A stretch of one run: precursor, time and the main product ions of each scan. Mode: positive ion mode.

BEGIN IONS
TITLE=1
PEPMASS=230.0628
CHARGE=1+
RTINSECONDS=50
51.0118 23
53.0298 11
55.0221 20
62.0048 29
65.0226 34
68.9776 15
69.9723 14
77.0236 100
91.0416 36
115.0281 29
130.0372 5
131.0421 16
133.0285 24
141.0290 27
181.0342 12
182.0506 25
END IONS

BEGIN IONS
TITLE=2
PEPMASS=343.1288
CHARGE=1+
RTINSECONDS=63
53.0295 62
55.0111 100
65.9723 29
82.9693 32
91.0159 25
115.0430 38
120.8781 11
129.0525 11
131.9884 22
140.0463 28
147.9495 46
167.0343 22
173.0557 28
195.0674 11
206.0499 24
217.0445 5
219.0651 21
END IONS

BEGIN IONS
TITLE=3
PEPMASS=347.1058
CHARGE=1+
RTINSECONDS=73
69.0509 10
77.0194 29
81.0081 8
89.0151 3
94.0424 4
95.0209 5
103.0274 17
104.0203 6
106.0472 8
107.0193 6
111.9964 4
117.0289 5
123.0556 4
128.9984 3
130.0306 100
131.0331 7
132.0489 6
147.0137 6
149.9850 9
151.0167 4
158.0537 4
172.9370 6
190.0146 4
231.0459 4
255.0222 5
269.0238 6
271.0450 4
292.0266 4
END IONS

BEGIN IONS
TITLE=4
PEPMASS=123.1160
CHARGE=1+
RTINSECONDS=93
49.9933 62
51.0012 100
51.9949 25
53.0238 6
55.0321 15
62.9959 20
66.0133 6
END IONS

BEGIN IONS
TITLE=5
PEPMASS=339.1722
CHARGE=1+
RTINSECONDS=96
51.0010 3
55.0306 14
56.0131 13
56.9953 4
65.0106 4
67.0258 5
71.0301 100
77.0057 6
78.0097 4
80.0145 5
81.0373 3
89.0034 3
91.0180 11
92.0082 4
95.0070 10
103.0107 4
115.0059 6
115.9996 3
121.0095 4
126.9986 5
129.0131 3
139.9879 3
142.9991 4
164.9543 3
167.9980 4
180.9918 3
182.9657 3
197.9860 3
END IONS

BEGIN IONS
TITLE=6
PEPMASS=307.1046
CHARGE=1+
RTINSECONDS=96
53.0177 5
71.9599 5
77.0059 7
78.0011 4
81.0250 4
112.9922 11
113.9890 4
115.0081 16
119.9182 4
122.0102 4
138.9932 4
139.9920 100
140.9943 18
141.9960 6
142.9998 5
150.9913 3
165.9833 10
166.9911 36
167.9938 13
178.9872 6
190.9918 14
191.9885 9
192.9974 6
202.9795 4
204.9897 6
216.9863 12
217.9928 27
218.9991 26
END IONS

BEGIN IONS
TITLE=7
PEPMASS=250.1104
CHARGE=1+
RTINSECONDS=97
51.0019 23
53.0160 99
55.0068 95
55.9113 27
59.9649 26
64.9862 74
65.0113 17
67.0008 15
67.9961 36
68.9103 18
69.9417 12
70.9517 79
77.0058 26
78.0139 14
78.9850 44
79.0229 27
79.9887 46
91.9858 46
97.9483 25
105.9950 13
106.9913 100
109.0062 56
129.0128 26
134.9906 16
149.9363 25
175.9863 13
189.9752 20
206.9972 36
END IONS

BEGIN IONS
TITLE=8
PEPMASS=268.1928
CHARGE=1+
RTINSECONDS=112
51.0148 10
53.0324 19
65.0314 11
66.0373 43
77.0296 45
80.0398 16
91.0428 55
92.0356 10
92.0490 9
93.0452 24
103.0393 9
106.0547 8
107.0464 23
117.0413 16
118.0503 77
119.0544 15
128.0465 18
129.0518 12
132.0559 8
139.0358 28
140.0395 12
141.0534 15
166.0434 18
167.0525 100
168.0583 75
169.0623 10
181.0520 11
182.0716 12
END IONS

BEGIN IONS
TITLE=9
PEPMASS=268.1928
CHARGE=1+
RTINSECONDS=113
51.0149 12
65.0300 26
66.0373 41
77.0302 43
80.0404 31
89.0265 10
91.0431 57
92.0412 14
93.0465 13
94.0517 9
106.0561 10
107.0483 14
108.0510 9
117.0441 14
118.0525 100
128.0474 22
129.0529 12
130.0503 17
139.0380 10
140.0358 12
165.0503 10
166.0444 19
167.0532 85
168.0577 37
169.0639 14
181.0530 17
182.0751 12
183.0756 16
END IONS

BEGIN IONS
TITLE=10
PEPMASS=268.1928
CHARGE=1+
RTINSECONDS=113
65.0376 26
66.0458 22
77.0378 39
78.0399 17
79.0529 20
80.0479 44
91.0529 59
92.0568 22
104.0582 14
107.0579 33
115.0526 15
116.0514 18
117.0601 26
118.0639 87
119.0682 26
128.0583 25
129.0774 12
139.0520 36
140.0486 13
141.0536 12
142.0788 18
166.0605 30
167.0709 100
168.0795 77
169.0846 50
181.0741 12
182.0928 14
183.0994 17
END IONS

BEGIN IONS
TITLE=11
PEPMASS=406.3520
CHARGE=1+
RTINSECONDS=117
54.0261 2
55.0483 8
56.0417 24
57.0632 81
58.0569 39
60.0350 4
68.0419 5
70.0578 100
71.0602 15
72.0712 12
82.0554 7
84.0754 10
88.0655 11
100.0669 5
118.0480 10
128.0449 4
130.0476 6
131.0581 5
132.0622 5
139.0207 5
167.0372 3
169.1224 10
207.0606 6
220.0435 2
261.0757 7
END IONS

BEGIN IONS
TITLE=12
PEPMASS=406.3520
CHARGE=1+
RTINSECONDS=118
55.0478 10
56.0435 6
57.0635 30
58.0597 13
61.0220 3
68.0411 8
70.0576 100
71.0600 8
82.0522 3
84.0704 8
85.0942 3
86.0841 11
88.0663 5
89.0543 3
102.0817 7
114.0821 6
118.0483 5
130.0495 4
131.0542 4
167.0484 6
172.0533 7
186.0064 3
192.0639 3
208.0915 2
209.0855 4
222.0540 3
231.7611 5
312.9659 4
END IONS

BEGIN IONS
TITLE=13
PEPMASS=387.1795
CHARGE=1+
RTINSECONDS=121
77.0299 42
79.0458 36
80.0478 4
91.0430 8
93.0587 4
103.0428 14
104.0460 3
105.0582 100
106.0603 9
END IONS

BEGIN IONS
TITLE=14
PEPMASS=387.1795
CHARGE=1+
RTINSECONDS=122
51.0156 8
77.0297 43
79.0448 38
80.0474 5
91.0432 9
103.0414 18
104.0497 4
105.0578 100
106.0619 12
END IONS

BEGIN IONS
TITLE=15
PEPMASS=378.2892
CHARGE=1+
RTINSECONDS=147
55.0540 27
56.0579 4
59.0489 3
66.0446 2
77.0392 4
80.0466 5
81.0562 4
83.0892 3
92.0478 10
93.0561 20
107.0591 10
117.0449 2
118.0523 8
119.0595 15
130.0650 3
158.0818 3
166.0636 8
167.0710 100
168.0777 25
169.0876 10
183.0905 11
184.0964 42
185.1033 12
186.0995 4
195.0900 8
210.1028 5
211.1028 5
280.1027 3
END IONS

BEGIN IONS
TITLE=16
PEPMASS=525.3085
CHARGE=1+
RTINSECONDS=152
55.0656 6
57.0790 7
143.0950 4
156.1040 4
157.1148 10
158.1179 4
169.0815 4
171.1376 5
172.1384 4
184.1427 43
185.1469 9
198.1605 100
199.1158 3
199.1687 83
200.1705 7
211.1684 3
214.1957 7
341.2583 4
342.2603 7
353.2623 4
354.2636 8
355.2784 29
356.2806 16
357.2896 14
358.3040 4
369.2933 12
370.2957 5
371.3069 5
END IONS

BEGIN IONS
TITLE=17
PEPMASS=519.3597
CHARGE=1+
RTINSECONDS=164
57.0699 4
77.0356 4
91.0534 4
94.0664 2
106.0672 6
117.0588 7
118.0640 30
119.0696 7
130.0647 3
131.0703 10
132.0795 75
133.0827 6
134.0924 8
144.0797 18
145.0854 20
146.0954 5
157.0970 4
158.0950 23
159.1013 28
174.1268 100
175.1284 13
402.1952 2
END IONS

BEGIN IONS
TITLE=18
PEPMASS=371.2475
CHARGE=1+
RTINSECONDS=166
55.0537 14
57.0316 4
73.0434 4
88.0725 3
116.0447 3
131.0733 5
143.0693 3
144.0767 7
154.0583 3
156.0742 3
157.0867 34
158.0917 10
159.0959 3
168.0778 6
170.0901 4
182.0945 8
183.1012 3
184.1083 11
185.1108 4
198.1269 4
294.1230 4
310.1494 3
323.1513 3
325.1664 12
339.1837 100
340.1864 28
341.1917 9
356.2142 3
END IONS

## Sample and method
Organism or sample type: Antarctic bacteria
MS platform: Agilent QTOF
Sample: treatment: lipopolysaccharide (LPS); medium: IMA
Study: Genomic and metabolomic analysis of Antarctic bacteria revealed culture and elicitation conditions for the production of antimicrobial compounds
